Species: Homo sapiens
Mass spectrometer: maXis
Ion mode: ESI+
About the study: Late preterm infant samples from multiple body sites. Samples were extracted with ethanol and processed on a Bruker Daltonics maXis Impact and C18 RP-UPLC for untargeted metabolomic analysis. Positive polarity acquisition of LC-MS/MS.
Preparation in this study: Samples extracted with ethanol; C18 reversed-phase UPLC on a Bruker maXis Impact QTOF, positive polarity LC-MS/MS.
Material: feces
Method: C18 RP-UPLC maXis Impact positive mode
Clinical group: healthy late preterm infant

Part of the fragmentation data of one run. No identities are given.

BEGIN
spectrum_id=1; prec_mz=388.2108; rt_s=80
#mass/charge | intensity
230.1385 | 100
307.1651 | 25
355.1864 | 20
212.1284 | 17
216.1232 | 10
373.1969 | 8
164.1064 | 8
116.0704 | 6
248.1480 | 6
184.0950 | 6
231.1441 | 5
150.0917 | 5
128.1066 | 5
337.1784 | 4
194.1170 | 3
198.1113 | 3
170.1193 | 3
98.0970 | 3
309.1797 | 3
229.1548 | 3
86.0976 | 3
242.1041 | 3
END

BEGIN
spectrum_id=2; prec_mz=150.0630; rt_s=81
#mass/charge | intensity
105.0359 | 100
95.0495 | 25
77.0404 | 23
106.0381 | 8
150.0646 | 3
96.0555 | 3
END

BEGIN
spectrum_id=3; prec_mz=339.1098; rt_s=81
#mass/charge | intensity
337.1046 | 100
105.0336 | 30
151.0083 | 15
163.0764 | 14
131.0009 | 10
149.0129 | 9
167.0226 | 8
169.0166 | 8
339.1120 | 8
247.0477 | 5
END

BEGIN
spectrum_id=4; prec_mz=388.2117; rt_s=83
#mass/charge | intensity
230.1384 | 100
307.1637 | 25
355.1873 | 22
212.1288 | 19
116.0708 | 11
373.1976 | 9
216.1230 | 7
164.1060 | 7
242.1019 | 7
194.1185 | 5
248.1495 | 5
229.1550 | 5
309.1779 | 4
86.1014 | 4
231.1392 | 3
98.0965 | 3
150.0936 | 3
337.1755 | 3
97.0305 | 3
144.0666 | 3
196.1338 | 3
198.1119 | 3
END

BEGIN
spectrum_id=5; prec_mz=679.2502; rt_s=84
#mass/charge | intensity
365.1357 | 100
337.1039 | 55
366.1390 | 25
438.2238 | 11
338.1079 | 11
468.2368 | 4
305.1850 | 3
450.2211 | 3
277.1897 | 3
164.1095 | 2
504.2600 | 2
339.1078 | 2
367.1459 | 2
END

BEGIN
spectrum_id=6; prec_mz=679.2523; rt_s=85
#mass/charge | intensity
365.1356 | 100
337.1044 | 52
366.1392 | 20
438.2245 | 12
338.1091 | 11
277.1895 | 6
468.2354 | 5
305.1882 | 4
622.0291 | 3
367.1415 | 3
450.2221 | 3
325.1399 | 3
164.1071 | 2
END

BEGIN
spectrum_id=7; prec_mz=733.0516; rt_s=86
#mass/charge | intensity
622.0280 | 100
149.0135 | 44
377.0180 | 33
131.0025 | 27
386.0237 | 14
602.0146 | 12
167.0224 | 12
644.0105 | 11
623.0348 | 8
END

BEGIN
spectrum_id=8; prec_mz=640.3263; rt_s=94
#mass/charge | intensity
394.2341 | 100
277.1917 | 47
424.2434 | 38
164.1082 | 20
305.1855 | 20
278.1957 | 15
230.1385 | 14
395.2370 | 14
307.2016 | 14
196.1312 | 13
602.0268 | 12
281.1487 | 10
392.1913 | 10
194.1192 | 10
425.2446 | 8
406.2373 | 8
335.1955 | 8
460.2619 | 7
622.0290 | 7
308.2038 | 7
227.1714 | 6
442.2540 | 5
END

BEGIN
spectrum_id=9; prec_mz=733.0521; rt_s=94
#mass/charge | intensity
622.0280 | 100
131.0010 | 33
377.0168 | 31
149.0139 | 22
623.0284 | 10
167.0248 | 10
602.0261 | 10
397.0282 | 6
END

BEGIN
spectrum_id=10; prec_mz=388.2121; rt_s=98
#mass/charge | intensity
230.1375 | 100
192.0661 | 18
355.1898 | 18
307.1620 | 15
248.1501 | 12
197.1273 | 12
212.1267 | 11
243.1340 | 10
164.1055 | 9
164.0723 | 8
116.0693 | 7
168.1010 | 6
229.1564 | 6
86.0971 | 6
258.1347 | 6
128.1062 | 6
373.1930 | 5
132.1011 | 5
97.0284 | 5
84.0454 | 4
231.1432 | 4
213.1349 | 4
END

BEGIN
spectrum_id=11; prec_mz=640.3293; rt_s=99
#mass/charge | intensity
394.2337 | 100
277.1898 | 61
424.2428 | 44
305.1848 | 29
395.2351 | 24
307.2011 | 21
196.1311 | 17
406.2347 | 16
230.1376 | 13
164.1069 | 13
194.1171 | 12
425.2498 | 12
460.2627 | 11
335.1971 | 11
392.1869 | 9
212.1272 | 8
281.1495 | 8
289.1870 | 8
227.1758 | 8
278.1912 | 7
199.1815 | 7
325.2116 | 7
END

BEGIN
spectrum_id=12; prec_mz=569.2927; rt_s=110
#mass/charge | intensity
323.1971 | 100
324.1990 | 18
371.2168 | 18
164.1072 | 16
196.1320 | 14
353.2088 | 14
389.2280 | 10
230.1358 | 10
245.1882 | 8
277.1943 | 7
533.2710 | 7
210.1112 | 7
212.1278 | 6
325.2037 | 5
372.2243 | 5
551.2850 | 4
86.0974 | 4
392.1865 | 4
194.1201 | 4
337.1023 | 3
197.1397 | 3
390.2314 | 3
END

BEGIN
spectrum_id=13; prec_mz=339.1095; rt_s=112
#mass/charge | intensity
337.1039 | 100
105.0338 | 26
149.0114 | 21
163.0772 | 16
131.0005 | 15
169.0181 | 12
151.0063 | 6
167.0221 | 5
339.1108 | 4
END

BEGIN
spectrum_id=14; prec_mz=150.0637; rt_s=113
#mass/charge | intensity
105.0354 | 100
95.0497 | 35
77.0396 | 27
106.0386 | 10
150.0623 | 3
END

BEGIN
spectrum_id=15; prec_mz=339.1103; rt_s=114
#mass/charge | intensity
337.1034 | 100
105.0339 | 26
163.0753 | 15
149.0120 | 11
151.0064 | 8
169.0199 | 8
131.0020 | 6
167.0190 | 6
339.1129 | 5
247.0511 | 4
END

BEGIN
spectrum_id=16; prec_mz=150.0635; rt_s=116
#mass/charge | intensity
105.0344 | 100
95.0495 | 27
77.0402 | 14
106.0397 | 6
150.0652 | 4
96.0553 | 3
END

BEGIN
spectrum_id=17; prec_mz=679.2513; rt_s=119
#mass/charge | intensity
365.1358 | 100
337.1047 | 57
366.1399 | 19
338.1067 | 10
367.1447 | 4
365.0695 | 2
END

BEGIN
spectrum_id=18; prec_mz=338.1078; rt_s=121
#mass/charge | intensity
338.1088 | 100
151.0075 | 33
167.0215 | 31
149.0113 | 24
105.0324 | 23
131.0006 | 20
319.0643 | 15
169.0131 | 15
215.0197 | 13
END

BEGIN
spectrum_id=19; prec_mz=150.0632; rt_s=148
#mass/charge | intensity
105.0351 | 100
95.0500 | 33
77.0399 | 25
106.0374 | 7
78.0437 | 3
END

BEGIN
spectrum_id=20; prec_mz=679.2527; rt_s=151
#mass/charge | intensity
365.1359 | 100
337.1057 | 56
366.1398 | 24
338.1091 | 9
679.2613 | 4
367.1369 | 2
END

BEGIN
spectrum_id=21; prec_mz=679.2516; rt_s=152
#mass/charge | intensity
365.1353 | 100
337.1049 | 50
366.1393 | 19
338.1078 | 8
367.1425 | 3
END

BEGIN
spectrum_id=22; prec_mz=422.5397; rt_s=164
#mass/charge | intensity
131.0023 | 100
149.0125 | 71
180.0783 | 51
180.9890 | 39
167.0249 | 29
264.1232 | 28
152.9974 | 28
413.9765 | 27
265.1616 | 26
297.9907 | 24
134.0721 | 21
105.0356 | 21
END

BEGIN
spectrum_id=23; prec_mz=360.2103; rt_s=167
#mass/charge | intensity
163.0751 | 100
105.0342 | 68
86.0968 | 21
201.1234 | 17
164.0768 | 8
212.0910 | 5
106.0371 | 5
183.1139 | 5
166.0867 | 4
166.0338 | 4
247.1313 | 4
149.0561 | 3
229.1174 | 3
184.1296 | 3
END

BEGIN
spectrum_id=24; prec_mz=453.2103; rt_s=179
#mass/charge | intensity
453.2090 | 100
451.2162 | 45
273.1538 | 8
393.2106 | 8
303.1596 | 5
249.0685 | 5
END

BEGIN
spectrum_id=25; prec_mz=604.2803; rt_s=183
#mass/charge | intensity
357.1812 | 100
405.2022 | 26
387.1919 | 25
120.0813 | 23
358.1847 | 21
279.1704 | 19
230.1177 | 19
423.2139 | 16
198.0914 | 13
369.1815 | 11
264.1237 | 10
567.2554 | 8
210.1119 | 7
406.2060 | 6
228.1024 | 6
388.1946 | 6
359.1906 | 4
424.2154 | 4
207.0893 | 4
311.1752 | 4
280.1737 | 4
585.2651 | 4
END

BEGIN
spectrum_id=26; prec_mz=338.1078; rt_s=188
#mass/charge | intensity
338.1077 | 100
144.1023 | 74
181.0500 | 60
167.0229 | 41
149.0112 | 38
215.0267 | 32
134.0952 | 32
197.1309 | 30
116.0694 | 27
151.0081 | 27
188.1132 | 25
END

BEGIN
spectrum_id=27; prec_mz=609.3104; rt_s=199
#mass/charge | intensity
609.3094 | 100
199.1080 | 16
297.1083 | 11
213.1257 | 10
197.1260 | 10
296.1969 | 8
133.0858 | 7
171.1129 | 6
169.1362 | 5
312.1924 | 5
251.1038 | 4
337.1003 | 4
86.0961 | 3
395.2649 | 3
284.2003 | 3
182.0833 | 3
143.1180 | 3
410.1901 | 3
351.1758 | 3
136.0762 | 2
182.0634 | 2
399.0709 | 2
END

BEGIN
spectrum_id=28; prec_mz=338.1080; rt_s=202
#mass/charge | intensity
335.6586 | 100
338.1089 | 48
251.0768 | 38
161.0666 | 36
86.0985 | 34
120.0789 | 33
99.0459 | 31
233.0688 | 28
335.1548 | 28
336.1556 | 27
207.0544 | 24
169.0174 | 24
277.0958 | 22
131.0007 | 19
331.1676 | 19
145.0174 | 19
143.1183 | 19
119.0013 | 18
183.0779 | 18
193.0652 | 16
261.1322 | 16
189.0453 | 16
END

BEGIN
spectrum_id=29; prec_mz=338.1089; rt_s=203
#mass/charge | intensity
338.1040 | 100
149.0110 | 60
169.0174 | 46
120.0785 | 45
151.0073 | 40
END

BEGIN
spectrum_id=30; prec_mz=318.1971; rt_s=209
#mass/charge | intensity
149.0609 | 100
150.0633 | 87
105.0341 | 38
106.0375 | 23
89.0606 | 10
151.0660 | 9
73.0319 | 5
128.1027 | 5
132.0776 | 5
149.0138 | 4
133.0840 | 4
181.0514 | 4
END

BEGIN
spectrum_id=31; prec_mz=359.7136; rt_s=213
#mass/charge | intensity
163.0759 | 100
105.0340 | 78
251.0807 | 53
277.0959 | 37
207.0542 | 33
133.0868 | 32
337.1683 | 30
89.0604 | 28
163.0284 | 18
196.0860 | 18
233.0700 | 18
218.0985 | 17
161.0641 | 15
262.1260 | 14
321.1174 | 14
337.6704 | 14
181.0365 | 12
174.0714 | 12
205.0909 | 11
177.1102 | 10
183.0796 | 10
189.0449 | 10
END

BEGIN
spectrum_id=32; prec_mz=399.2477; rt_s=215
#mass/charge | intensity
89.0598 | 100
251.0804 | 69
379.1822 | 59
133.0863 | 51
149.0607 | 49
99.0447 | 48
349.1868 | 48
305.1602 | 44
277.0947 | 43
347.1689 | 42
183.0783 | 39
393.2064 | 39
111.0442 | 38
177.1139 | 38
391.1939 | 35
207.0547 | 34
69.0367 | 34
87.0459 | 33
215.0227 | 33
233.0689 | 32
161.0635 | 30
375.1977 | 30
END

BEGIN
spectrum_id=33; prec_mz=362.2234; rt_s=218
#mass/charge | intensity
163.0763 | 100
105.0343 | 86
89.0616 | 12
164.0781 | 10
106.0363 | 8
133.0850 | 8
273.1211 | 8
207.0508 | 5
120.0825 | 5
271.0773 | 4
END

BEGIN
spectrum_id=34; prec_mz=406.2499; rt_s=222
#mass/charge | intensity
89.0611 | 100
133.0865 | 55
73.0304 | 25
87.0460 | 19
149.0612 | 19
102.0678 | 19
177.1133 | 17
124.0810 | 16
215.0237 | 14
285.0646 | 13
80.0564 | 12
267.0540 | 9
105.0334 | 7
197.0098 | 6
58.0443 | 6
179.0007 | 6
365.0222 | 5
145.0993 | 5
251.0796 | 5
159.1134 | 5
135.1152 | 5
90.0634 | 5
END

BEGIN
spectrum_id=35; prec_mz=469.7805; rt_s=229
#mass/charge | intensity
133.0867 | 100
89.0605 | 82
177.1113 | 39
156.0807 | 27
144.0777 | 26
221.1375 | 18
102.0687 | 17
277.0974 | 16
447.2318 | 15
229.0971 | 13
233.0711 | 11
262.1249 | 11
157.0855 | 10
183.0916 | 10
467.2317 | 9
240.1109 | 9
435.2230 | 9
80.0562 | 9
155.1003 | 9
251.0834 | 8
87.0467 | 8
124.0805 | 8
END

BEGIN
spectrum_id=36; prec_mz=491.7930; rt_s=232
#mass/charge | intensity
133.0858 | 100
89.0607 | 81
177.1116 | 60
144.0776 | 47
221.1380 | 26
385.0504 | 25
105.0352 | 16
332.0807 | 16
124.0811 | 15
469.2519 | 15
166.0901 | 14
489.2479 | 14
102.0672 | 13
196.0862 | 12
365.1530 | 11
218.0922 | 11
155.1034 | 11
240.1153 | 11
251.0815 | 10
199.1245 | 10
199.0935 | 10
90.0651 | 10
END

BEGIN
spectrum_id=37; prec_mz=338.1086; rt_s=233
#mass/charge | intensity
338.1096 | 100
336.1901 | 39
335.1845 | 34
151.0061 | 25
105.0327 | 20
END

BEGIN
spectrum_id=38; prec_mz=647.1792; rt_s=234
#mass/charge | intensity
337.1053 | 100
333.0632 | 39
338.1082 | 14
334.0671 | 9
335.1829 | 6
149.0600 | 5
133.0864 | 3
335.0601 | 3
END

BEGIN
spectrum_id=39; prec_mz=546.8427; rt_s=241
#mass/charge | intensity
337.1053 | 100
338.1071 | 15
233.0784 | 11
89.0610 | 4
133.0874 | 3
105.0341 | 3
339.1080 | 2
234.0809 | 2
337.0471 | 2
END

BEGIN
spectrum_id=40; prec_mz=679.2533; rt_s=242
#mass/charge | intensity
365.1366 | 100
337.1051 | 53
366.1409 | 24
338.1080 | 12
464.2831 | 3
133.0868 | 2
367.1413 | 2
END

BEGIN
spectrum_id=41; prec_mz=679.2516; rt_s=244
#mass/charge | intensity
365.1371 | 100
337.1045 | 59
366.1397 | 20
338.1090 | 11
367.1447 | 4
366.0925 | 3
END

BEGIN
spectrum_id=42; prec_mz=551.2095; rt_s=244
#mass/charge | intensity
487.1690 | 100
469.1591 | 40
338.1073 | 31
488.1730 | 28
337.1059 | 22
190.9538 | 21
534.2520 | 19
389.2074 | 18
172.9439 | 16
405.1726 | 13
489.1706 | 12
154.9326 | 12
387.1664 | 12
535.2496 | 12
470.1565 | 11
213.9711 | 10
506.2578 | 9
113.9622 | 9
131.9745 | 8
407.2138 | 7
339.1097 | 7
549.2762 | 7
END

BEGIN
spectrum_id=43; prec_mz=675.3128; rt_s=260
#mass/charge | intensity
365.1367 | 100
337.1057 | 55
366.1383 | 10
342.1807 | 10
358.1412 | 8
163.0730 | 7
183.0929 | 6
335.1860 | 6
144.0801 | 5
317.1124 | 5
334.1432 | 3
149.0607 | 3
156.0809 | 3
391.0818 | 3
211.0896 | 3
243.1023 | 2
365.0621 | 2
675.3118 | 2
338.0983 | 2
343.1617 | 2
END

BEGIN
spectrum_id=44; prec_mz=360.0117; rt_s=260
#mass/charge | intensity
163.0755 | 100
105.0343 | 62
164.0784 | 11
106.0397 | 10
209.1197 | 4
END

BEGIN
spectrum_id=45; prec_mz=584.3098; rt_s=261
#mass/charge | intensity
156.0814 | 100
398.2088 | 39
342.1803 | 21
183.0928 | 16
157.0834 | 15
399.2100 | 10
558.0192 | 9
584.3079 | 8
239.1179 | 8
581.2465 | 7
267.1601 | 6
581.3690 | 5
582.2504 | 4
408.1944 | 4
337.1057 | 4
567.2894 | 3
129.0695 | 3
249.1013 | 3
312.1961 | 3
277.0974 | 3
301.1524 | 2
425.2212 | 2
END

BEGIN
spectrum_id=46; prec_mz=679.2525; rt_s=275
#mass/charge | intensity
365.1374 | 100
337.1053 | 46
366.1407 | 22
338.1086 | 11
367.1452 | 3
END

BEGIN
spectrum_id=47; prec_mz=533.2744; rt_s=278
#mass/charge | intensity
533.2750 | 100
357.2398 | 81
358.2455 | 30
199.0211 | 9
105.0350 | 6
487.5503 | 6
215.0274 | 5
267.0570 | 5
197.0154 | 5
149.0597 | 4
391.0862 | 4
217.0323 | 4
246.9826 | 4
152.1121 | 4
359.2501 | 3
530.3810 | 3
531.2697 | 3
488.0569 | 3
363.2704 | 3
285.0696 | 3
286.0645 | 3
END

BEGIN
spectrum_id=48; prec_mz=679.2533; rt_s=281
#mass/charge | intensity
365.1370 | 100
337.1057 | 52
366.1415 | 24
387.2070 | 15
353.2314 | 12
338.1080 | 11
369.1964 | 6
367.1392 | 3
END

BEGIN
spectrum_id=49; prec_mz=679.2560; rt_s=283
#mass/charge | intensity
365.1368 | 100
337.1057 | 43
366.1403 | 23
338.1066 | 10
367.1425 | 4
END

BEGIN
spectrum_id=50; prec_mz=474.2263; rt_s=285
#mass/charge | intensity
281.1506 | 100
194.1188 | 78
263.0818 | 59
291.1351 | 46
281.0950 | 21
168.0673 | 21
282.1541 | 16
125.0490 | 13
292.1369 | 12
253.1551 | 12
195.1203 | 11
309.0887 | 10
235.1432 | 9
225.0895 | 9
264.0859 | 8
309.1492 | 6
291.0842 | 6
179.0847 | 6
126.0553 | 5
138.0540 | 5
140.0694 | 5
289.1240 | 4
END

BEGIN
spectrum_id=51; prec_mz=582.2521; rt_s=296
#mass/charge | intensity
299.1411 | 100
285.1218 | 26
300.1424 | 21
579.3516 | 18
512.2446 | 15
286.1288 | 14
582.2544 | 14
301.1542 | 13
487.5481 | 13
463.2128 | 12
241.1362 | 12
404.1886 | 11
105.0358 | 11
558.0233 | 11
297.1249 | 11
337.1049 | 8
215.0208 | 7
223.0637 | 7
227.1195 | 7
464.2183 | 6
285.0667 | 6
265.1417 | 6
END

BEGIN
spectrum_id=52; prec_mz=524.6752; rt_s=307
#mass/charge | intensity
160.0431 | 100
333.0919 | 50
106.0662 | 43
197.1528 | 36
114.0393 | 31
201.0668 | 30
259.0734 | 21
334.0938 | 16
208.1059 | 13
173.0735 | 12
217.0620 | 11
161.0446 | 9
103.0401 | 9
133.0833 | 9
213.0701 | 9
191.0793 | 8
279.1131 | 7
495.3083 | 7
218.0310 | 7
202.0728 | 7
162.0429 | 6
163.0854 | 6
END

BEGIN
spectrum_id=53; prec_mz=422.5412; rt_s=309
#mass/charge | intensity
149.0125 | 100
131.0032 | 63
167.0212 | 22
109.1000 | 21
162.9792 | 19
215.0264 | 16
121.1037 | 14
180.9919 | 13
386.3149 | 13
END

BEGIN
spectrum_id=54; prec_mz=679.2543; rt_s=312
#mass/charge | intensity
365.1371 | 100
337.1065 | 48
366.1430 | 17
338.1094 | 6
367.1408 | 2
339.1127 | 2
END

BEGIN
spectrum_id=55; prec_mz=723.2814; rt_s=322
#mass/charge | intensity
409.1653 | 100
410.1690 | 23
337.1084 | 19
411.1728 | 6
721.4506 | 5
338.1054 | 4
END

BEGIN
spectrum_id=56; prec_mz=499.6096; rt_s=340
#mass/charge | intensity
497.1791 | 100
233.0795 | 28
381.0949 | 28
265.1375 | 7
247.1220 | 5
119.0863 | 4
381.0604 | 4
382.0984 | 4
END

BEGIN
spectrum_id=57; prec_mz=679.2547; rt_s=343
#mass/charge | intensity
365.1370 | 100
337.1067 | 47
366.1404 | 19
338.1103 | 10
367.1461 | 4
246.9810 | 3
END

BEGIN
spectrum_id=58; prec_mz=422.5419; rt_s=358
#mass/charge | intensity
149.0133 | 100
167.0236 | 82
131.0029 | 80
180.9912 | 27
393.9701 | 22
215.0258 | 20
112.9937 | 18
263.0836 | 17
98.9762 | 16
149.0613 | 16
152.9959 | 16
179.0024 | 15
END

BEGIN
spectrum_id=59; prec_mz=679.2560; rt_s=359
#mass/charge | intensity
365.1378 | 100
337.1065 | 48
366.1422 | 22
338.1112 | 10
367.1422 | 2
END

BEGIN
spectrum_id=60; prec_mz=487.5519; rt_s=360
#mass/charge | intensity
334.0982 | 100
149.0606 | 58
105.0344 | 36
475.1093 | 26
371.0815 | 11
389.0922 | 9
285.0654 | 9
215.0240 | 9
476.1117 | 6
197.0132 | 6
267.0554 | 6
335.1016 | 5
150.0638 | 4
179.0031 | 3
345.0662 | 3
273.0793 | 2
106.0377 | 2
END

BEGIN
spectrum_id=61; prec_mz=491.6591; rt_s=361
#mass/charge | intensity
334.0985 | 100
149.0607 | 64
105.0344 | 44
475.1091 | 31
371.0827 | 13
215.0239 | 12
335.1010 | 12
389.0925 | 10
285.0654 | 9
476.1132 | 9
197.0134 | 7
150.0644 | 7
267.0555 | 6
179.0026 | 5
106.0382 | 4
345.0677 | 3
273.0788 | 3
372.0854 | 3
336.0964 | 2
477.1136 | 2
390.0967 | 2
END

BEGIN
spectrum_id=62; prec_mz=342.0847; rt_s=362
#mass/charge | intensity
105.0343 | 100
149.0605 | 48
163.0756 | 23
150.9859 | 17
283.0281 | 15
239.0009 | 15
212.9864 | 10
195.0113 | 10
106.0381 | 8
168.9974 | 8
230.9965 | 6
150.0652 | 5
220.9920 | 4
95.0502 | 4
265.0176 | 4
194.9776 | 3
77.0403 | 3
177.0010 | 3
257.0125 | 3
164.0792 | 3
285.0271 | 2
232.9990 | 2
END

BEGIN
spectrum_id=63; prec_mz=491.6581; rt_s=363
#mass/charge | intensity
334.0979 | 100
149.0604 | 72
105.0347 | 46
475.1085 | 32
215.0235 | 15
335.1002 | 12
371.0818 | 12
285.0656 | 12
389.0916 | 10
476.1124 | 10
267.0547 | 9
150.0643 | 8
197.0128 | 8
179.0014 | 6
106.0374 | 5
345.0661 | 4
273.0796 | 3
372.0853 | 3
390.0946 | 2
160.9914 | 2
477.1154 | 2
END
